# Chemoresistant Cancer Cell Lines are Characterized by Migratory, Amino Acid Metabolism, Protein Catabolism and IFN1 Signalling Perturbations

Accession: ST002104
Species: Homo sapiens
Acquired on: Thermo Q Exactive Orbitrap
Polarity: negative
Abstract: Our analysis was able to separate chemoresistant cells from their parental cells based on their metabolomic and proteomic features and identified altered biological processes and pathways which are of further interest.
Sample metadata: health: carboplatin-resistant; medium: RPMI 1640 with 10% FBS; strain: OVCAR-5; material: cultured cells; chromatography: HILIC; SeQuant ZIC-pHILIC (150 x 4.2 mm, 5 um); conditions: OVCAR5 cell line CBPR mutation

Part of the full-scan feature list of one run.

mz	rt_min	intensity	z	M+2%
275.8377	29.63	5.8e5	-	-
205.8056	29.63	3.3e5	-	-
203.8081	29.63	2.7e5	-	-
232.8249	29.66	3.3e5	-	-
203.8703	29.69	3.6e5	-	-
205.8692	29.69	3.6e5	-	-
205.7899	29.69	2.5e5	-	-
205.7991	29.72	3.7e5	-	-
203.8020	29.72	3.0e5	-	-
230.8275	29.76	5.8e5	-	-
203.8499	29.84	4.6e5	-	-
186.9053	29.86	1.0e6	-	-
116.0714	29.87	3.0e5	-	-
205.8641	29.89	4.6e5	-	-
205.7949	29.89	4.4e5	-	-
203.7972	29.89	4.0e5	-	-
203.8658	29.89	3.4e5	-	-
294.7002	29.89	2.4e5	-	-
89.0242	29.92	1.7e6	-	-
226.8402	29.93	3.0e5	-	-
203.8082	29.95	3.4e5	-	-
188.9034	30.04	4.5e5	-	-
315.7730	30.05	2.3e5	-	-
205.7996	30.16	3.5e5	-	-
203.8024	30.16	3.2e5	-	-
481.6568	30.23	2.7e5	-	-
203.7977	30.31	3.6e5	-	-
203.8661	30.31	2.5e5	-	-
404.7024	30.37	2.7e5	-	-
203.8598	30.37	2.5e5	-	-
203.8498	30.49	4.2e5	-	-
187.8723	30.51	3.9e5	-	-
205.8055	30.54	3.3e5	-	-
205.8479	30.63	5.3e5	-	-
205.8647	30.63	3.8e5	-	-
292.8009	30.63	2.6e5	-	-
203.8680	30.64	3.2e5	-	-
203.8081	30.64	2.5e5	-	-
89.0242	30.67	1.8e6	-	-
96.9695	30.75	6.9e5	-	-
